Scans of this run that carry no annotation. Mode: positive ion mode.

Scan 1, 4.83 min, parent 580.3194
148.006 (81)
150.003 (9)
173.989 (8)
524.288 (9)
526.297 (32)
527.300 (8)
544.305 (100)
545.265 (11)
545.305 (32)
546.310 (11)
562.301 (12)
562.332 (10)
577.289 (15)
578.275 (13)

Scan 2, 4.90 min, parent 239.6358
107.091 (12)
108.016 (22)
119.087 (9)
126.025 (100)
133.102 (42)
143.088 (12)
149.097 (9)
157.103 (9)
161.097 (14)
163.114 (17)
173.099 (10)
175.116 (20)
199.148 (14)
201.129 (12)

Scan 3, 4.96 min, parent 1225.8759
355.262 (9)
356.265 (2)
373.272 (100)
374.275 (26)
375.277 (3)
391.282 (7)
392.287 (2)
781.561 (2)
799.572 (7)
800.577 (4)
801.582 (1)
817.583 (20)
818.585 (11)
819.590 (3)

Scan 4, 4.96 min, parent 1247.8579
373.272 (17)
374.276 (8)
426.319 (6)
427.324 (3)
431.275 (100)
432.279 (27)
433.282 (4)
449.286 (14)
450.290 (4)
817.583 (4)
818.587 (5)
839.566 (60)
840.570 (32)
841.573 (9)

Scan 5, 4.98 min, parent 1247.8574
373.272 (16)
374.274 (8)
426.317 (6)
427.326 (4)
431.275 (100)
432.278 (25)
433.281 (4)
449.285 (14)
450.289 (4)
817.579 (4)
818.588 (4)
839.565 (48)
840.568 (25)
841.572 (7)

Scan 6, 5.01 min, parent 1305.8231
431.278 (16)
489.235 (100)
489.320 (21)
490.236 (27)
491.232 (31)
839.564 (23)
840.570 (17)
841.580 (7)
861.552 (27)
862.560 (14)
897.526 (58)
898.530 (25)
899.532 (15)
900.531 (9)

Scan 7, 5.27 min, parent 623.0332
289.943 (7)
331.953 (15)
351.962 (9)
393.968 (26)
413.976 (20)
415.973 (16)
455.988 (21)
457.982 (6)
475.993 (25)
477.989 (40)
540.006 (100)
541.012 (13)
558.018 (36)
623.031 (90)

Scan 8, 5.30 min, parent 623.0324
289.943 (8)
331.954 (13)
351.961 (10)
393.973 (24)
413.977 (18)
415.971 (16)
455.987 (17)
457.980 (8)
475.995 (25)
477.989 (39)
540.006 (100)
541.008 (12)
558.016 (33)
623.032 (82)

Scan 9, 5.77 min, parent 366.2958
135.124 (2)
147.087 (2)
366.294 (100)

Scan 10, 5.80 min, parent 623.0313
289.944 (7)
331.955 (12)
351.961 (8)
393.969 (18)
395.965 (5)
413.975 (13)
415.969 (14)
455.988 (19)
475.993 (20)
477.989 (38)
540.004 (100)
541.005 (10)
558.013 (30)
623.032 (97)

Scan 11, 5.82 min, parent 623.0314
289.942 (8)
331.955 (14)
351.964 (11)
393.965 (29)
413.979 (18)
415.974 (17)
455.987 (21)
457.985 (9)
475.995 (25)
477.989 (48)
540.007 (100)
541.012 (15)
558.017 (39)
623.030 (92)

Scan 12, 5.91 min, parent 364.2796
192.049 (3)
364.279 (100)

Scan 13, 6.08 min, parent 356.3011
96.996 (48)
109.106 (40)
119.040 (54)
149.136 (32)
151.042 (32)
155.113 (33)
209.112 (37)
324.328 (56)
325.326 (34)
340.363 (100)
341.352 (50)
356.297 (39)

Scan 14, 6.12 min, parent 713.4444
713.159 (1)
713.443 (100)

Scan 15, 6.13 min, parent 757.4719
184.073 (1)
233.199 (1)
757.471 (100)

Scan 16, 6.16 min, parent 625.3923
331.955 (3)
393.968 (5)
413.966 (3)
415.971 (2)
455.990 (3)
475.994 (4)
477.989 (6)
540.008 (16)
541.009 (4)
558.015 (4)
559.019 (2)
622.026 (79)
623.031 (28)
625.391 (100)

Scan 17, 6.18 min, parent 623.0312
289.944 (6)
331.952 (10)
351.957 (8)
393.968 (23)
413.972 (13)
415.972 (14)
455.986 (15)
457.977 (6)
475.993 (23)
477.988 (32)
540.004 (84)
541.011 (15)
558.017 (28)
623.033 (100)

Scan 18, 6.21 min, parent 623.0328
289.945 (8)
331.952 (8)
351.955 (9)
373.966 (7)
393.970 (19)
413.976 (14)
415.973 (17)
455.987 (19)
475.992 (23)
477.989 (42)
540.006 (100)
541.012 (10)
558.019 (35)
623.031 (96)

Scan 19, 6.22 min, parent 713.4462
168.069 (3)
184.076 (11)
363.041 (3)
559.130 (3)
711.503 (4)
713.445 (100)

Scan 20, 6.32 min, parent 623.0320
289.942 (7)
291.936 (7)
331.952 (13)
351.961 (12)
393.973 (22)
413.980 (17)
415.970 (13)
455.986 (19)
475.994 (22)
477.988 (41)
540.007 (96)
541.011 (15)
558.014 (35)
623.033 (100)

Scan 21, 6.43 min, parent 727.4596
146.985 (6)
184.071 (4)
185.080 (2)
264.257 (3)
319.215 (2)
366.928 (2)
520.500 (2)
542.491 (11)
543.498 (5)
544.468 (2)
666.477 (7)
667.470 (3)
667.496 (4)
727.464 (100)

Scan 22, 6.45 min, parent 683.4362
184.076 (2)
356.103 (1)
375.141 (2)
380.903 (2)
403.262 (1)
435.070 (1)
445.212 (1)
525.880 (1)
622.022 (3)
683.437 (100)

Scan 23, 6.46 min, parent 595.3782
124.985 (1)
171.069 (2)
184.043 (2)
184.071 (3)
232.085 (1)
243.126 (1)
246.107 (2)
271.154 (1)
287.134 (2)
300.045 (1)
509.227 (1)
509.273 (2)
510.281 (1)
595.381 (100)

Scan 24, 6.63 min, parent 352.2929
96.084 (6)
125.004 (16)
135.082 (5)
184.073 (100)
185.084 (6)
191.110 (8)
208.206 (8)
236.240 (8)
237.114 (5)
256.265 (7)
264.234 (8)
264.268 (62)
309.170 (7)

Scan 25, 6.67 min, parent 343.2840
108.089 (6)
125.005 (8)
163.076 (8)
175.120 (6)
184.031 (6)
184.074 (100)
185.077 (7)
188.115 (7)
208.209 (18)
264.262 (29)
265.264 (10)
341.143 (7)
341.228 (16)
341.264 (62)

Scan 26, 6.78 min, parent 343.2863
125.002 (21)
149.021 (5)
170.119 (5)
181.139 (5)
184.072 (100)
185.082 (8)
208.200 (14)
236.241 (10)
264.267 (19)
341.268 (12)

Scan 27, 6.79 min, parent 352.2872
125.001 (3)
133.068 (3)
184.075 (100)
185.054 (2)
185.084 (4)
208.204 (17)
209.206 (3)
224.170 (2)
236.228 (3)
237.110 (3)
256.269 (4)
264.173 (2)
264.266 (35)
265.270 (10)

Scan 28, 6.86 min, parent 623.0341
289.942 (10)
331.951 (14)
351.959 (12)
393.971 (25)
413.973 (16)
415.970 (14)
455.986 (25)
457.971 (10)
475.991 (27)
477.988 (50)
540.004 (94)
541.015 (14)
558.016 (38)
623.033 (100)

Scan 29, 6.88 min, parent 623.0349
289.945 (10)
331.956 (13)
393.968 (25)
413.978 (18)
415.972 (16)
455.985 (21)
457.979 (8)
475.993 (21)
477.991 (43)
478.986 (8)
540.006 (100)
541.005 (13)
558.018 (33)
623.030 (82)

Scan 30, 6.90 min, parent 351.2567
98.980 (3)
124.999 (6)
184.027 (3)
184.075 (100)
185.075 (7)
208.204 (31)
209.205 (9)
236.239 (8)
256.224 (3)
264.269 (21)
265.260 (3)
266.278 (3)
303.185 (3)
312.329 (5)

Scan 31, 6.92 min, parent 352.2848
98.986 (2)
109.104 (1)
125.003 (7)
135.122 (2)
184.027 (3)
184.074 (100)
185.078 (5)
208.208 (36)
209.212 (5)
236.231 (2)
264.267 (19)
265.265 (3)
312.294 (2)
312.329 (3)

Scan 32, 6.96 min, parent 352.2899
98.980 (2)
98.994 (3)
104.109 (3)
125.005 (11)
135.119 (2)
184.075 (100)
185.084 (7)
189.020 (2)
208.206 (38)
209.207 (7)
236.232 (2)
237.115 (2)
264.266 (21)
265.275 (6)

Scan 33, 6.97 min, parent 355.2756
97.086 (6)
111.123 (6)
113.045 (6)
119.059 (9)
124.986 (7)
161.019 (5)
184.076 (100)
185.072 (7)
208.203 (21)
209.210 (13)
264.246 (6)
264.271 (18)
265.270 (20)
338.329 (7)

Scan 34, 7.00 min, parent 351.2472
98.985 (2)
102.094 (2)
125.003 (7)
137.098 (2)
143.013 (3)
184.075 (100)
185.077 (5)
186.081 (2)
208.205 (38)
209.206 (4)
236.235 (3)
264.268 (20)
265.269 (4)
312.324 (4)

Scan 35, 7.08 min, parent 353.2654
98.991 (2)
107.078 (2)
125.000 (11)
142.072 (2)
184.040 (7)
184.074 (100)
185.077 (9)
208.207 (44)
209.209 (5)
236.242 (2)
264.211 (2)
264.267 (24)
265.270 (3)
312.318 (2)

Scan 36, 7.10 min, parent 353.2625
98.989 (2)
104.113 (1)
107.089 (3)
109.104 (1)
110.099 (2)
125.001 (15)
135.117 (2)
184.075 (100)
185.076 (6)
208.206 (31)
209.208 (6)
237.227 (1)
264.267 (13)
265.269 (3)

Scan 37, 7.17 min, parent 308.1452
117.062 (5)
230.091 (8)
277.221 (5)
308.145 (100)

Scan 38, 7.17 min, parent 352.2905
124.981 (2)
125.002 (7)
184.074 (100)
185.083 (7)
186.069 (1)
208.135 (2)
208.208 (48)
209.214 (5)
225.112 (2)
236.237 (3)
237.236 (1)
264.267 (21)
265.266 (3)
312.321 (2)

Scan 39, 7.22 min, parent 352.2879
104.115 (1)
107.087 (2)
125.001 (7)
183.993 (1)
184.074 (100)
185.079 (10)
186.065 (1)
208.207 (44)
209.209 (6)
236.242 (2)
257.271 (2)
264.270 (17)
265.276 (3)
350.244 (2)

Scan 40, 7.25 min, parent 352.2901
95.091 (2)
96.087 (2)
125.002 (4)
184.002 (1)
184.074 (100)
185.079 (5)
208.205 (36)
209.212 (3)
237.119 (2)
256.261 (2)
264.211 (1)
264.268 (12)
265.264 (2)
312.329 (2)

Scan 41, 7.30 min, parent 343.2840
125.002 (18)
147.115 (4)
184.022 (7)
184.073 (100)
185.079 (7)
186.078 (5)
208.207 (43)
209.190 (9)
209.213 (6)
264.268 (23)
265.274 (6)
274.195 (4)
299.203 (5)
312.325 (6)

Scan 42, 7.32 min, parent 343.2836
95.085 (4)
104.111 (5)
125.003 (13)
184.011 (5)
184.074 (100)
185.079 (12)
186.071 (6)
208.205 (59)
209.194 (7)
209.215 (10)
256.252 (5)
264.271 (16)
265.265 (10)
312.326 (8)

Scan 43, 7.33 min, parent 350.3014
95.090 (5)
98.991 (3)
102.095 (3)
104.110 (4)
125.002 (16)
184.022 (3)
184.073 (100)
185.078 (6)
208.207 (63)
209.206 (5)
217.087 (3)
236.238 (2)
264.267 (22)
265.269 (4)

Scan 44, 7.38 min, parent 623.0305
331.952 (9)
351.962 (7)
393.972 (16)
413.970 (12)
415.972 (15)
455.986 (18)
457.983 (7)
475.988 (18)
477.986 (35)
478.982 (7)
540.005 (91)
541.000 (11)
558.016 (30)
623.032 (100)

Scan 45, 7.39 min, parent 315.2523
95.079 (3)
98.987 (4)
124.998 (6)
135.103 (4)
148.084 (3)
184.074 (100)
185.079 (7)
208.209 (57)
209.209 (14)
242.038 (3)

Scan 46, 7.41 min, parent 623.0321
287.944 (8)
331.953 (9)
351.953 (7)
393.969 (26)
395.972 (6)
413.975 (12)
415.975 (13)
455.987 (18)
475.992 (19)
477.985 (28)
540.006 (100)
541.008 (9)
558.018 (32)
623.032 (82)

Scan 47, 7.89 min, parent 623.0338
269.945 (7)
289.944 (13)
331.948 (16)
351.958 (9)
393.967 (22)
413.977 (21)
415.968 (16)
455.984 (21)
475.994 (22)
477.991 (28)
540.003 (85)
540.989 (8)
558.017 (35)
623.031 (100)

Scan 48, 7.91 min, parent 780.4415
126.045 (9)
138.057 (16)
144.065 (12)
184.072 (100)
186.080 (26)
187.077 (10)
204.086 (32)
226.949 (11)
274.089 (16)
282.289 (9)
520.464 (7)
520.517 (7)
666.458 (11)
725.531 (9)

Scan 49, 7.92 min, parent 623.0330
289.938 (7)
331.953 (16)
351.960 (11)
353.952 (13)
393.971 (26)
413.969 (13)
415.970 (19)
455.987 (29)
475.995 (29)
477.989 (39)
540.008 (100)
541.009 (18)
558.012 (37)
623.033 (77)

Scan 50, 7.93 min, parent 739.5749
146.978 (17)
184.070 (24)
200.947 (8)
226.947 (10)
263.242 (11)
556.426 (9)
556.500 (58)
557.512 (31)
601.440 (10)
601.517 (36)
602.509 (15)
680.505 (26)
681.501 (12)
737.524 (100)

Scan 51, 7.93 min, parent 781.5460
140.072 (4)
144.052 (8)
184.073 (100)
185.077 (5)
186.083 (10)
204.081 (22)
208.200 (9)
264.268 (5)
389.836 (4)
520.500 (5)
542.434 (5)
542.499 (8)
666.475 (9)
781.541 (34)

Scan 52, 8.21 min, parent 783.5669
124.993 (3)
158.962 (5)
184.074 (100)
185.077 (5)
186.079 (11)
200.955 (4)
204.085 (7)
393.293 (16)
394.299 (4)
413.268 (19)
414.268 (4)
514.469 (4)
542.465 (4)
725.508 (4)

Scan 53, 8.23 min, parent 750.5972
171.004 (2)
184.072 (12)
189.014 (4)
200.957 (4)
226.949 (4)
301.133 (13)
363.214 (3)
413.262 (100)
414.188 (4)
414.263 (33)
415.262 (3)
433.262 (2)
455.270 (2)
568.491 (2)

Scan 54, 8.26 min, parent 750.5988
135.002 (1)
146.981 (1)
184.075 (14)
189.012 (3)
301.101 (2)
301.139 (10)
302.146 (1)
360.324 (3)
413.109 (1)
413.262 (100)
414.263 (32)
415.271 (5)
416.222 (1)
454.281 (2)

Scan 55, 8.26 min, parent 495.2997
158.963 (35)
163.076 (9)
184.883 (29)
226.940 (12)
242.860 (9)
269.300 (10)
270.313 (10)
310.839 (10)
460.366 (10)
492.258 (9)
493.422 (9)
495.300 (100)

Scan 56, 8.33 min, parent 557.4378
158.964 (4)
159.114 (3)
184.888 (3)
217.940 (3)
226.950 (8)
237.231 (3)
282.870 (3)
555.265 (3)
557.440 (100)

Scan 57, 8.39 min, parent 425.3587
175.113 (6)
182.897 (6)
184.871 (9)
184.893 (21)
242.843 (8)
425.354 (100)

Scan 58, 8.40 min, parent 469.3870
184.897 (12)
196.993 (6)
200.951 (8)
205.052 (5)
226.954 (6)
267.145 (6)
467.386 (6)
469.384 (100)

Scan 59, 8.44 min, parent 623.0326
269.938 (7)
289.944 (9)
331.945 (15)
393.968 (24)
413.974 (15)
415.968 (17)
455.987 (17)
457.983 (10)
475.993 (26)
477.985 (50)
540.003 (100)
541.005 (13)
558.019 (36)
623.036 (74)

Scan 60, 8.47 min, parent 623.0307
269.935 (10)
331.951 (13)
351.961 (13)
393.973 (24)
413.982 (17)
415.972 (17)
455.988 (21)
457.984 (10)
475.993 (26)
477.992 (50)
540.006 (100)
541.006 (14)
558.017 (30)
623.033 (95)

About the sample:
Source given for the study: animalia
Acquired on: maXis
Preparation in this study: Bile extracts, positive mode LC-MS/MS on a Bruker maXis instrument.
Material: bile
Method: positive mode LC-MS/MS, maXis
Dataset: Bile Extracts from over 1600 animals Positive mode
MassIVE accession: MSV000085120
